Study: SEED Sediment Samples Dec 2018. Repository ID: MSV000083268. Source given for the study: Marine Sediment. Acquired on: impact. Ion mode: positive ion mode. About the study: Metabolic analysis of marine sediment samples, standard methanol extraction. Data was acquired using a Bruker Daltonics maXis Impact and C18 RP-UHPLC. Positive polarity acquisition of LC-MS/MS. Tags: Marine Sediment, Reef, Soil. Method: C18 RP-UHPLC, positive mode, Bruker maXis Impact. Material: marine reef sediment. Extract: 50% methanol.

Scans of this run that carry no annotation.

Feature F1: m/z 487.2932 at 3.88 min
89.060 | 17%,
133.086 | 19%,
145.088 | 5%,
447.231 | 3%,
450.244 | 100%,
450.746 | 57%,
451.250 | 21%,
458.229 | 4%,
466.213 | 5%,
466.705 | 3%

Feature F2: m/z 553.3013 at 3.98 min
89.060 | 2%,
133.084 | 3%,
305.156 | 1%,
437.231 | 2%,
449.232 | 1%,
481.259 | 2%,
493.266 | 1%,
494.269 | 2%,
502.257 | 1%,
502.761 | 1%,
525.285 | 2%,
526.296 | 1%,
528.282 | 1%,
537.287 | 2%,
550.294 | 6%,
550.794 | 4%,
551.297 | 3%,
553.300 | 100%

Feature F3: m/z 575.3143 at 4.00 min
89.060 | 2%,
133.085 | 2%,
177.112 | 1%,
349.183 | 1%,
393.207 | 1%,
405.212 | 1%,
437.236 | 1%,
481.264 | 2%,
493.266 | 1%,
525.290 | 1%,
537.286 | 1%,
550.287 | 1%,
569.315 | 1%,
572.305 | 7%,
572.806 | 4%,
573.307 | 2%,
573.808 | 1%,
575.314 | 100%

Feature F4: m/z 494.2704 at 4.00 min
89.061 | 2%,
133.085 | 3%,
144.074 | 1%,
177.110 | 1%,
262.124 | 1%,
463.247 | 1%,
491.260 | 3%,
491.761 | 1%,
492.262 | 1%,
492.764 | 1%,
494.270 | 100%

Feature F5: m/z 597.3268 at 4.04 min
89.059 | 1%,
133.086 | 2%,
177.112 | 1%,
305.161 | 1%,
349.182 | 1%,
393.213 | 1%,
437.236 | 1%,
449.234 | 1%,
481.263 | 2%,
525.289 | 2%,
526.289 | 1%,
537.289 | 1%,
569.316 | 1%,
581.309 | 1%,
594.319 | 6%,
594.821 | 3%,
595.321 | 2%,
597.327 | 100%

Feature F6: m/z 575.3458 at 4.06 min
73.030 | 3%,
87.043 | 5%,
89.060 | 32%,
124.084 | 4%,
133.086 | 48%,
145.088 | 6%,
177.112 | 6%,
538.296 | 100%,
538.798 | 49%,
539.297 | 24%,
539.805 | 6%

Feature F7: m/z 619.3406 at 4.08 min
89.060 | 2%,
133.085 | 2%,
331.954 | 2%,
393.970 | 4%,
413.976 | 3%,
415.972 | 3%,
455.988 | 3%,
475.991 | 3%,
477.989 | 7%,
481.263 | 1%,
525.288 | 2%,
540.007 | 17%,
541.008 | 2%,
558.017 | 5%,
616.330 | 5%,
616.834 | 4%,
617.336 | 2%,
619.340 | 100%

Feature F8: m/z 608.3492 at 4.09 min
87.042 | 14%,
89.060 | 61%,
133.085 | 100%,
177.112 | 34%,
305.155 | 12%,
349.187 | 26%,
393.212 | 21%,
437.236 | 55%,
449.237 | 13%,
481.265 | 57%,
482.267 | 19%,
493.267 | 25%,
525.288 | 46%,
537.291 | 17%,
538.296 | 33%,
569.316 | 45%,
570.324 | 12%,
581.310 | 31%

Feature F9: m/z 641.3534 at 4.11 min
89.060 | 2%,
133.085 | 2%,
177.113 | 1%,
349.184 | 1%,
393.210 | 1%,
437.235 | 1%,
481.260 | 1%,
525.289 | 1%,
526.290 | 1%,
569.314 | 1%,
581.312 | 1%,
613.341 | 1%,
625.344 | 1%,
638.346 | 5%,
638.847 | 3%,
639.345 | 2%,
641.353 | 100%

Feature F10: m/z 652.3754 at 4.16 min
89.059 | 100%,
131.069 | 21%,
133.085 | 75%,
144.079 | 19%,
166.089 | 32%,
177.113 | 65%,
217.105 | 17%,
349.185 | 29%,
393.211 | 27%,
437.235 | 43%,
481.264 | 46%,
525.286 | 63%,
569.317 | 62%,
570.315 | 19%,
581.315 | 45%,
582.326 | 23%,
613.341 | 53%,
625.350 | 21%

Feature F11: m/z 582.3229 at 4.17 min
89.061 | 3%,
177.113 | 2%,
193.046 | 1%,
471.266 | 1%,
481.264 | 1%,
579.313 | 3%,
579.808 | 1%,
582.322 | 100%

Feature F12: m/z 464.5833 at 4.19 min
89.059 | 36%,
111.041 | 30%,
133.085 | 47%,
177.111 | 38%,
189.042 | 54%,
196.082 | 29%,
207.053 | 28%,
233.069 | 72%,
251.077 | 41%,
277.096 | 52%,
321.117 | 25%,
399.239 | 30%,
405.213 | 28%,
437.239 | 59%,
449.247 | 27%,
453.206 | 25%,
462.911 | 100%

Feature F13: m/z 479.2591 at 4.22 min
89.059 | 11%,
133.085 | 8%,
177.111 | 6%,
196.086 | 3%,
207.055 | 5%,
233.067 | 10%,
251.077 | 6%,
321.117 | 3%,
405.214 | 5%,
419.225 | 4%,
437.235 | 6%,
449.235 | 6%,
453.206 | 4%,
476.316 | 10%,
477.252 | 31%,
479.258 | 100%

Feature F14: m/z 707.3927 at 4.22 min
89.060 | 2%,
133.085 | 3%,
134.088 | 1%,
177.111 | 3%,
221.137 | 1%,
349.183 | 1%,
481.261 | 1%,
525.289 | 1%,
569.310 | 1%,
570.317 | 1%,
613.337 | 1%,
625.344 | 1%,
644.008 | 1%,
657.370 | 1%,
704.385 | 3%,
704.887 | 3%,
705.384 | 1%,
707.393 | 100%

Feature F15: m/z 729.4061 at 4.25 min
89.060 | 3%,
133.085 | 3%,
166.091 | 1%,
177.112 | 2%,
393.209 | 1%,
437.236 | 1%,
481.260 | 1%,
525.288 | 1%,
569.318 | 1%,
581.317 | 1%,
613.340 | 1%,
657.369 | 1%,
658.370 | 1%,
726.393 | 3%,
726.902 | 2%,
727.402 | 1%,
727.898 | 1%,
729.406 | 100%

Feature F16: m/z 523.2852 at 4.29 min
89.060 | 6%,
133.085 | 7%,
144.078 | 2%,
166.088 | 2%,
177.114 | 2%,
189.044 | 1%,
233.071 | 5%,
251.081 | 2%,
277.100 | 2%,
361.186 | 2%,
393.208 | 2%,
437.233 | 2%,
449.237 | 2%,
481.266 | 3%,
493.262 | 2%,
521.280 | 21%,
521.614 | 18%,
523.284 | 100%

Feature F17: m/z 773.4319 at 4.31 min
89.058 | 4%,
117.093 | 1%,
131.069 | 1%,
133.087 | 10%,
166.088 | 1%,
175.097 | 1%,
177.111 | 6%,
189.112 | 1%,
221.137 | 1%,
481.261 | 1%,
569.321 | 2%,
613.340 | 3%,
657.365 | 2%,
701.395 | 1%,
770.426 | 1%,
770.924 | 2%,
771.407 | 1%,
773.433 | 100%

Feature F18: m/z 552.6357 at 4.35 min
89.059 | 5%,
133.085 | 8%,
144.078 | 3%,
166.091 | 2%,
177.110 | 3%,
221.139 | 2%,
233.064 | 1%,
277.097 | 2%,
449.230 | 2%,
481.263 | 2%,
493.263 | 3%,
525.286 | 5%,
537.285 | 1%,
550.630 | 20%,
550.962 | 17%,
552.635 | 100%

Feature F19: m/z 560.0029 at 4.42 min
89.061 | 23%,
101.059 | 8%,
133.087 | 31%,
177.112 | 21%,
215.127 | 100%,
216.128 | 13%,
259.154 | 28%,
303.184 | 8%,
493.147 | 8%,
558.293 | 8%

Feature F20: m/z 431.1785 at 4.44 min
124.937 | 15%,
185.114 | 4%,
287.064 | 12%,
288.067 | 1%,
425.162 | 1%,
431.178 | 100%

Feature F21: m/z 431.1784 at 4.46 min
124.937 | 15%,
142.948 | 1%,
185.115 | 5%,
186.118 | 1%,
287.063 | 13%,
288.067 | 1%,
375.115 | 1%,
431.178 | 100%

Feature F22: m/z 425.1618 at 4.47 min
136.931 | 4%,
162.947 | 4%,
171.099 | 25%,
180.956 | 2%,
217.060 | 11%,
224.983 | 3%,
275.102 | 10%,
281.046 | 21%,
282.050 | 3%,
293.111 | 6%,
299.056 | 24%,
300.062 | 2%,
307.063 | 2%,
317.066 | 4%,
325.073 | 9%,
343.082 | 3%,
423.208 | 4%,
425.162 | 100%

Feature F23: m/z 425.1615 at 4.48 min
136.931 | 8%,
154.941 | 3%,
162.948 | 5%,
171.099 | 34%,
198.968 | 6%,
217.060 | 15%,
224.987 | 3%,
235.069 | 3%,
275.104 | 10%,
281.046 | 21%,
293.117 | 5%,
299.057 | 22%,
307.064 | 3%,
317.068 | 5%,
325.073 | 10%,
343.083 | 3%,
423.211 | 4%,
425.162 | 100%

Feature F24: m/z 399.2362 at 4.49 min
133.969 | 3%,
140.068 | 2%,
397.218 | 13%,
399.235 | 100%

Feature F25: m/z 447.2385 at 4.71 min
125.097 | 10%,
197.116 | 10%,
215.126 | 27%,
445.291 | 9%,
447.237 | 100%

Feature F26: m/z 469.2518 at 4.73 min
215.127 | 14%,
216.130 | 4%,
469.250 | 100%

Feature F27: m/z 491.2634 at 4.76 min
185.114 | 3%,
199.129 | 3%,
215.128 | 12%,
265.081 | 5%,
405.225 | 3%,
491.264 | 100%

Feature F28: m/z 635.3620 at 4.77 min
133.084 | 2%,
199.135 | 6%,
215.130 | 3%,
284.168 | 2%,
632.360 | 2%,
633.399 | 6%,
635.361 | 100%

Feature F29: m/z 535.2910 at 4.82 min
89.062 | 3%,
215.129 | 4%,
533.160 | 13%,
533.343 | 3%,
535.290 | 100%

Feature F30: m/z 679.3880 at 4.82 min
199.135 | 6%,
215.129 | 6%,
527.146 | 3%,
533.158 | 3%,
534.161 | 1%,
545.158 | 4%,
546.156 | 2%,
607.141 | 1%,
676.386 | 1%,
679.388 | 100%

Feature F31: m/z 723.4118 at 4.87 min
87.046 | 2%,
133.088 | 5%,
199.133 | 13%,
200.134 | 2%,
215.130 | 11%,
259.150 | 2%,
303.182 | 2%,
720.399 | 3%,
721.392 | 2%,
723.415 | 100%

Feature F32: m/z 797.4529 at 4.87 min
181.082 | 2%,
795.435 | 2%,
797.449 | 100%

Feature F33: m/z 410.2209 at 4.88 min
83.085 | 92%,
229.141 | 100%

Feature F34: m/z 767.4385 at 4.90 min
133.088 | 4%,
199.131 | 5%,
215.130 | 9%,
765.425 | 2%,
767.440 | 100%

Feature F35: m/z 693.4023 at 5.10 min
80.949 | 3%,
213.147 | 5%,
693.402 | 100%

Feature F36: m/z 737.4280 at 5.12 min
133.087 | 2%,
199.134 | 4%,
213.150 | 4%,
735.429 | 4%,
737.429 | 100%

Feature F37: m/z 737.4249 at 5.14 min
213.148 | 6%,
351.204 | 3%,
737.428 | 100%

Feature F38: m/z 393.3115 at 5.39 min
81.071 | 4%,
95.084 | 7%,
109.066 | 5%,
121.101 | 4%,
123.118 | 5%,
127.087 | 5%,
149.134 | 8%,
175.146 | 5%,
231.210 | 6%,
248.236 | 5%,
249.225 | 4%,
266.249 | 100%,
267.252 | 21%,
291.209 | 4%,
357.286 | 6%,
375.300 | 68%,
376.302 | 13%,
393.311 | 56%

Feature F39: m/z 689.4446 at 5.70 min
133.089 | 3%,
220.936 | 3%,
323.258 | 14%,
657.405 | 3%,
687.416 | 6%,
689.443 | 100%

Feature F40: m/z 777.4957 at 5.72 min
323.260 | 9%,
324.260 | 3%,
745.454 | 1%,
773.470 | 1%,
774.463 | 4%,
775.483 | 6%,
777.495 | 100%

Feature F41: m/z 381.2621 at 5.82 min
149.024 | 3%,
171.063 | 48%,
173.077 | 8%,
381.262 | 100%

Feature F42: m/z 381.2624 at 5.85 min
121.062 | 4%,
171.062 | 38%,
172.067 | 6%,
173.080 | 6%,
381.260 | 100%

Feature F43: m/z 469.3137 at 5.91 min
129.056 | 2%,
171.063 | 8%,
172.070 | 1%,
173.077 | 4%,
185.149 | 2%,
187.036 | 1%,
215.091 | 5%,
217.106 | 3%,
259.116 | 40%,
260.118 | 2%,
261.128 | 5%,
262.127 | 1%,
321.240 | 2%,
363.233 | 1%,
401.216 | 1%,
467.300 | 9%,
469.314 | 100%

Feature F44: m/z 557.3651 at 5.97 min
171.062 | 3%,
215.090 | 14%,
217.101 | 5%,
259.116 | 10%,
260.121 | 3%,
261.125 | 3%,
303.143 | 9%,
304.150 | 1%,
305.156 | 2%,
347.169 | 6%,
348.164 | 2%,
365.268 | 3%,
410.295 | 1%,
554.331 | 5%,
554.836 | 6%,
555.351 | 24%,
557.365 | 100%

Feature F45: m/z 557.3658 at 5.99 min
140.067 | 6%,
158.961 | 3%,
215.092 | 3%,
259.116 | 3%,
303.141 | 38%,
305.155 | 4%,
497.343 | 3%,
498.354 | 3%,
554.338 | 13%,
554.831 | 17%,
555.346 | 30%,
557.365 | 100%

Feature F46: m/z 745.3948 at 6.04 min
745.393 | 100%

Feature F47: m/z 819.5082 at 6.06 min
323.264 | 7%,
817.479 | 12%,
819.508 | 100%

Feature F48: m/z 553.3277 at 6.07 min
323.259 | 5%,
339.254 | 4%,
438.193 | 4%,
550.835 | 4%,
551.317 | 6%,
553.326 | 100%

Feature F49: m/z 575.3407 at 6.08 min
128.955 | 5%,
295.228 | 5%,
323.256 | 7%,
573.830 | 7%,
575.340 | 100%

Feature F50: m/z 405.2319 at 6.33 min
73.065 | 2%,
122.061 | 4%,
145.003 | 4%,
153.088 | 9%,
160.040 | 7%,
163.014 | 7%,
171.099 | 71%,
172.103 | 9%,
217.060 | 100%,
218.062 | 5%,
233.055 | 3%,
235.071 | 3%,
275.102 | 34%,
293.114 | 21%,
294.117 | 2%,
347.199 | 10%,
348.200 | 3%,
405.236 | 18%

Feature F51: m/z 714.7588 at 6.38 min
109.104 | 4%,
133.085 | 9%,
307.263 | 13%,
308.264 | 5%,
671.059 | 5%,
671.730 | 6%,
672.074 | 5%,
714.753 | 100%

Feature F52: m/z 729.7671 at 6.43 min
307.263 | 12%,
525.278 | 9%,
685.397 | 9%,
715.423 | 8%,
727.742 | 12%,
729.769 | 100%

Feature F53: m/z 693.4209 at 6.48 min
89.062 | 6%,
133.088 | 7%,
216.922 | 4%,
307.264 | 17%,
308.263 | 4%,
676.066 | 4%,
690.078 | 8%,
690.413 | 19%,
690.738 | 6%,
691.080 | 5%,
693.421 | 100%

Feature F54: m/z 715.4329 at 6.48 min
89.060 | 3%,
133.088 | 2%,
307.265 | 4%,
631.369 | 1%,
649.390 | 2%,
649.896 | 2%,
690.076 | 1%,
690.410 | 3%,
712.415 | 2%,
713.448 | 3%,
715.435 | 100%

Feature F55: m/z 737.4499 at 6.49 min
133.086 | 6%,
307.264 | 11%,
308.268 | 2%,
671.411 | 1%,
690.058 | 2%,
691.065 | 1%,
734.093 | 2%,
734.437 | 5%,
734.782 | 2%,
735.099 | 2%,
735.446 | 2%,
737.446 | 100%

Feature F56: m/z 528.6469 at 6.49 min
527.355 | 35%,
528.648 | 100%,
528.980 | 84%

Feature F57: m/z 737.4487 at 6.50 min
89.061 | 1%,
133.087 | 4%,
177.113 | 2%,
307.263 | 10%,
308.263 | 1%,
671.905 | 1%,
672.397 | 1%,
690.075 | 1%,
690.407 | 1%,
690.742 | 1%,
719.422 | 1%,
734.103 | 2%,
734.435 | 4%,
734.772 | 3%,
734.938 | 2%,
735.100 | 1%,
735.424 | 2%,
737.448 | 100%

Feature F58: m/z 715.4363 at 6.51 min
89.061 | 1%,
109.102 | 1%,
133.087 | 4%,
177.112 | 1%,
307.264 | 10%,
308.266 | 3%,
646.382 | 1%,
649.390 | 1%,
675.393 | 1%,
690.076 | 1%,
690.413 | 3%,
690.748 | 2%,
691.082 | 1%,
712.425 | 2%,
712.920 | 2%,
713.427 | 1%,
713.930 | 1%,
715.434 | 100%

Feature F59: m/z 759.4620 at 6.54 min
89.060 | 1%,
90.063 | 1%,
133.087 | 4%,
177.112 | 2%,
226.955 | 1%,
307.264 | 10%,
308.268 | 2%,
693.424 | 2%,
693.928 | 1%,
694.427 | 1%,
702.397 | 1%,
734.099 | 1%,
734.771 | 1%,
756.448 | 2%,
756.957 | 2%,
757.452 | 1%,
759.460 | 100%

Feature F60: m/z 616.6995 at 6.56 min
133.086 | 4%,
289.942 | 3%,
307.262 | 6%,
311.951 | 2%,
331.954 | 3%,
351.963 | 4%,
393.971 | 9%,
413.989 | 3%,
415.971 | 3%,
455.990 | 5%,
457.986 | 2%,
475.991 | 4%,
477.987 | 12%,
540.005 | 25%,
558.017 | 6%,
572.679 | 4%,
573.004 | 3%,
616.699 | 100%

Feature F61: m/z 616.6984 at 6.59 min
289.943 | 8%,
307.264 | 10%,
331.952 | 7%,
349.967 | 6%,
351.960 | 7%,
354.944 | 7%,
393.971 | 20%,
395.968 | 10%,
413.978 | 16%,
415.972 | 10%,
455.991 | 9%,
475.994 | 13%,
477.989 | 37%,
540.007 | 68%,
558.015 | 25%,
573.341 | 7%,
614.688 | 7%,
616.696 | 100%

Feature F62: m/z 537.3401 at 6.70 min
534.322 | 3%,
537.342 | 100%

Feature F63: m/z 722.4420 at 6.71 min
144.077 | 1%,
307.263 | 7%,
343.226 | 4%,
656.405 | 12%,
656.904 | 9%,
657.405 | 4%,
719.943 | 1%,
722.442 | 100%

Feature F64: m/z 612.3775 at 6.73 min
89.060 | 1%,
133.087 | 1%,
307.263 | 5%,
308.265 | 1%,
546.338 | 1%,
546.837 | 1%,
555.323 | 1%,
609.366 | 1%,
609.871 | 1%,
612.376 | 100%

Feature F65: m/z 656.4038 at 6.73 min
89.059 | 1%,
133.087 | 1%,
177.107 | 1%,
216.928 | 1%,
307.263 | 3%,
308.267 | 1%,
343.224 | 1%,
371.171 | 1%,
590.362 | 5%,
590.860 | 3%,
591.358 | 1%,
599.346 | 1%,
599.854 | 1%,
653.397 | 1%,
653.890 | 2%,
654.372 | 1%,
654.898 | 1%,
656.403 | 100%

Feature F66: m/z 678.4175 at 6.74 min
89.060 | 2%,
133.085 | 2%,
144.071 | 1%,
200.956 | 1%,
307.262 | 7%,
343.227 | 2%,
371.161 | 3%,
405.230 | 1%,
546.341 | 2%,
558.387 | 1%,
612.372 | 5%,
612.875 | 3%,
661.409 | 1%,
675.902 | 2%,
678.415 | 100%

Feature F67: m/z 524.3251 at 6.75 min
69.070 | 1%,
81.072 | 1%,
87.043 | 1%,
89.059 | 1%,
95.086 | 1%,
109.102 | 1%,
123.117 | 1%,
133.088 | 1%,
147.119 | 1%,
163.148 | 1%,
307.264 | 5%,
308.267 | 2%,
309.275 | 1%,
467.275 | 1%,
503.973 | 1%,
521.317 | 1%,
522.303 | 1%,
524.324 | 100%

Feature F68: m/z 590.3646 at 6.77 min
89.059 | 1%,
128.954 | 1%,
133.085 | 2%,
144.077 | 1%,
177.109 | 1%,
307.262 | 6%,
308.265 | 1%,
524.326 | 1%,
573.365 | 1%,
587.356 | 1%,
587.862 | 1%,
588.369 | 1%,
588.846 | 1%,
590.363 | 100%

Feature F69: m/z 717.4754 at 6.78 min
717.476 | 100%

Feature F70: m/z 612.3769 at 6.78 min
89.061 | 1%,
95.086 | 1%,
133.087 | 2%,
177.112 | 1%,
307.264 | 5%,
308.268 | 1%,
546.335 | 2%,
609.867 | 1%,
612.376 | 100%

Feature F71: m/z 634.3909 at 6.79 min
128.952 | 1%,
133.085 | 1%,
226.954 | 2%,
307.266 | 4%,
568.353 | 4%,
568.860 | 1%,
630.428 | 7%,
631.429 | 48%,
632.430 | 10%,
634.390 | 100%

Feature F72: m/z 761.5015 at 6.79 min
89.060 | 1%,
140.068 | 1%,
226.955 | 1%,
758.497 | 1%,
759.480 | 1%,
761.502 | 100%

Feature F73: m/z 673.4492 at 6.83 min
64.979 | 1%,
128.951 | 1%,
200.954 | 1%,
227.200 | 4%,
670.400 | 1%,
671.917 | 1%,
673.449 | 100%

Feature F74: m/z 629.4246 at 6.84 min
89.059 | 1%,
227.201 | 5%,
228.202 | 1%,
288.924 | 1%,
515.324 | 1%,
627.390 | 1%,
629.422 | 100%
